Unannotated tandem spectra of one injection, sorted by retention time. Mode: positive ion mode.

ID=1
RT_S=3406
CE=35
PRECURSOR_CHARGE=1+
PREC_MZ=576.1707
165.0181;2
255.0436;2
359.0087;2
394.9988;100
395.6989;1
531.4977;1
541.3007;2
557.3287;6
558.4534;13
END

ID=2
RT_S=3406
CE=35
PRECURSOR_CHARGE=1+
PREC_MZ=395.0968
118.9613;5
120.0331;3
127.0303;5
146.9890;100
148.0114;62
165.0428;3
166.0826;3
214.0445;2
231.1710;2
232.1586;3
291.1764;6
292.0908;12
377.1906;7
378.2663;16
END

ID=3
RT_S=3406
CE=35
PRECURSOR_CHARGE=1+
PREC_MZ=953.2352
398.2015;43
433.3986;33
519.2236;69
520.1226;48
644.3141;36
704.7088;37
735.5191;37
788.3272;35
880.2806;46
886.5804;100
902.7486;33
920.0866;28
934.2950;84
935.4958;62
END

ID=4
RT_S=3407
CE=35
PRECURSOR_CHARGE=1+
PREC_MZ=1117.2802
341.9240;34
540.8674;31
567.6205;28
596.4509;36
599.5542;49
617.1305;100
618.2604;62
619.4602;28
710.9711;27
815.1774;22
878.6433;24
1052.7981;51
1059.9490;22
1103.3845;24
END

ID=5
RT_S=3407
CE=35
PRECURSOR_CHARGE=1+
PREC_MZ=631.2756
299.2417;4
422.2426;1
434.3651;3
448.3122;2
464.3661;13
490.3093;3
508.1436;1
587.2692;62
595.2476;3
613.2844;100
END

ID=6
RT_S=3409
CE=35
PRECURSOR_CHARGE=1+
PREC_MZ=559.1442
379.4336;12
383.4731;18
395.2848;38
396.4531;15
452.1835;14
479.3826;19
499.5522;15
512.4925;14
514.4161;38
523.2492;31
524.4461;15
531.1718;33
540.2808;59
541.3615;100
END

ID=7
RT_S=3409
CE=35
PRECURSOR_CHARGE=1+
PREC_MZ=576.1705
165.0452;1
255.1688;3
290.7443;2
358.9182;3
395.0972;100
465.1252;1
540.7822;3
557.3605;7
558.3945;14
END

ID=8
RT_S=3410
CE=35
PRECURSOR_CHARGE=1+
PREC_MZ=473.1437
147.0250;75
164.9157;6
307.6742;5
308.9980;100
382.1660;3
384.7935;5
387.2548;3
399.3555;5
405.2730;8
409.1769;3
429.4758;3
436.5290;7
454.2550;21
455.2391;24
END

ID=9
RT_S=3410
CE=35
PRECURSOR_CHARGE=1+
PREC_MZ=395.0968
118.9591;5
120.0179;2
126.9355;3
146.9598;100
147.9937;56
164.9929;2
166.0631;2
213.0359;2
231.1207;2
232.1353;1
291.0999;6
292.0765;10
377.1909;6
378.2496;13
END

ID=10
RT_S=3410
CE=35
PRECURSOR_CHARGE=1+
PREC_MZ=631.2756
299.2299;3
422.1588;2
434.3292;3
448.2759;1
464.3795;14
490.2653;3
508.3983;1
587.2911;61
595.5508;1
613.2798;100
END

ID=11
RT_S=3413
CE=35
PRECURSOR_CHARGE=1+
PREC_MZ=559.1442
339.2868;15
379.3539;17
395.1288;45
455.0710;22
487.5023;15
494.1855;14
499.5671;18
512.1465;20
515.2646;28
523.3840;19
527.9898;16
540.4321;80
541.3240;100
549.2934;15
END

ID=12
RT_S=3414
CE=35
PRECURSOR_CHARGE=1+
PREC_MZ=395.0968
119.0252;5
127.0367;4
146.9536;100
165.0719;5
212.9881;1
231.2029;2
273.1291;1
291.1011;15
377.2161;13
END

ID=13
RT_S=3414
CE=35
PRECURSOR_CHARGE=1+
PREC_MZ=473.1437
146.9185;67
165.0607;3
270.9769;2
308.9778;100
390.2547;2
395.4234;2
401.2342;2
405.9131;7
427.1590;2
428.2229;2
429.4386;7
437.3052;4
454.2499;10
455.1814;17
END

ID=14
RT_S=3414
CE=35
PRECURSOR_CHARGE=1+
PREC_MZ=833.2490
271.0450;64
313.2203;1
349.1166;1
433.0909;10
475.2599;2
501.2333;1
519.1701;100
585.3353;5
747.1213;1
815.3331;1
END

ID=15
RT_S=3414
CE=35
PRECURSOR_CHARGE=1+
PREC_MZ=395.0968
119.0643;6
120.0505;1
127.0171;3
146.9586;100
148.0085;48
165.0249;3
165.9893;1
213.0864;1
231.0040;2
232.1548;1
291.0460;8
292.0890;10
377.2276;8
378.2726;11
END

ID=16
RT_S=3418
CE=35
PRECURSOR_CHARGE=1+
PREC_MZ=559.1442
249.0187;7
334.9868;6
360.9567;6
376.9280;10
379.0594;15
394.7578;25
396.3047;8
448.3726;10
511.7372;8
513.1964;11
522.9608;10
540.1777;23
541.3171;100
542.3565;7
END

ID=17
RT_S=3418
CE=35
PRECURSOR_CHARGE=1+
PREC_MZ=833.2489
271.0754;60
313.0977;2
433.1108;9
475.1377;2
501.1121;1
519.1589;100
567.3118;2
585.2834;5
815.1616;2
END

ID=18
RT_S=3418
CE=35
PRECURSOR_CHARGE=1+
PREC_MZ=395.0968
119.0400;4
126.9761;4
146.9502;100
165.0984;4
213.0588;1
230.9572;3
291.1401;13
377.1805;12
END

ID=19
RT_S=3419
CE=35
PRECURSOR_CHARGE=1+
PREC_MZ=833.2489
271.0867;54
313.2325;1
433.1880;8
475.1925;2
501.2701;1
519.1749;100
520.2346;1
585.2376;5
815.2203;2
END

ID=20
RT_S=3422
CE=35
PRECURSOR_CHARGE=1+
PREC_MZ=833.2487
271.0903;59
433.2059;10
475.1539;3
501.3129;1
519.1500;100
585.2478;4
815.2868;2
END

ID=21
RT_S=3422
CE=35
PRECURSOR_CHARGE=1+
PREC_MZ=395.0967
119.0004;4
127.0282;3
146.9541;100
164.9736;5
212.9438;1
231.0952;3
291.1992;10
377.1317;12
END

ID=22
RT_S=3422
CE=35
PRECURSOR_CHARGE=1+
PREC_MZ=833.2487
271.1180;55
272.1958;2
313.2129;1
433.0799;8
475.2406;2
501.2139;2
519.1510;100
520.1960;5
567.3471;1
585.2687;5
815.2759;2
END

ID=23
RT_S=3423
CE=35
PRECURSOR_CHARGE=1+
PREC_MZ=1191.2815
457.3252;21
519.0317;100
561.2026;25
597.1453;33
743.4905;17
779.1683;69
845.3538;83
943.2307;64
965.4675;13
990.9194;25
1025.6241;13
1027.2402;50
1104.1107;38
1172.5957;24
END

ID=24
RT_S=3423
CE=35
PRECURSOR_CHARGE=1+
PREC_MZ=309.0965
118.9844;1
127.0045;1
146.9442;100
164.9801;4
273.1737;2
291.0793;17
END

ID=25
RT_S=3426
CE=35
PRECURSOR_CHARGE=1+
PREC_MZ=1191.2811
475.3920;21
519.1141;100
554.2634;18
579.1529;17
597.5062;34
779.2263;68
826.9236;16
843.9807;16
845.2771;27
863.1506;16
943.2731;26
1009.2375;27
1027.2175;97
1090.0468;17
END

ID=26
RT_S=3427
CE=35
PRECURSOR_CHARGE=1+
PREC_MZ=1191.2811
433.1770;6
519.1390;100
561.1532;4
597.2085;6
633.2187;2
761.1906;3
779.2535;13
845.2548;6
863.1571;2
881.3468;2
943.1794;6
991.3320;5
1009.2090;11
1027.2019;62
END

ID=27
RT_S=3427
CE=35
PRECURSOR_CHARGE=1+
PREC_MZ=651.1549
271.0895;100
313.0866;1
403.2278;2
433.1896;5
475.1824;3
501.2928;2
519.1530;57
565.1736;6
633.2227;2
END

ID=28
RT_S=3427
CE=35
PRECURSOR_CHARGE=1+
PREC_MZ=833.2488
271.0639;55
272.1024;3
313.2216;1
433.1288;10
475.2388;3
519.1965;100
520.1747;6
567.1945;1
585.2499;5
815.2846;2
END

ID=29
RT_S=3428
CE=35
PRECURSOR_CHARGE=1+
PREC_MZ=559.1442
315.1180;11
381.4344;9
391.2152;14
405.4539;9
422.4171;12
474.4260;14
516.3453;9
527.4951;10
528.4620;21
529.2222;17
541.3792;100
542.3647;93
543.0361;11
551.3724;20
END

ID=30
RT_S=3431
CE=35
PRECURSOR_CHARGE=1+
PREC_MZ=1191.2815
349.2126;9
367.0923;11
519.1987;100
561.1807;24
597.4280;38
651.2917;8
757.2433;11
761.3107;23
779.2802;56
1009.4971;16
1027.2463;67
1059.4775;11
1147.6083;9
1172.9827;19
END

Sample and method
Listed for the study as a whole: Petroselinum crispum, blank sample
Mass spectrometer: LTQ-FT (Thermo Fisher Scientific)
This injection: treatment: cultivation shelf grown, 34S labeled; tissue: shoot; organism: Petroselinum crispum
Project: LC-MS analysis of parsley
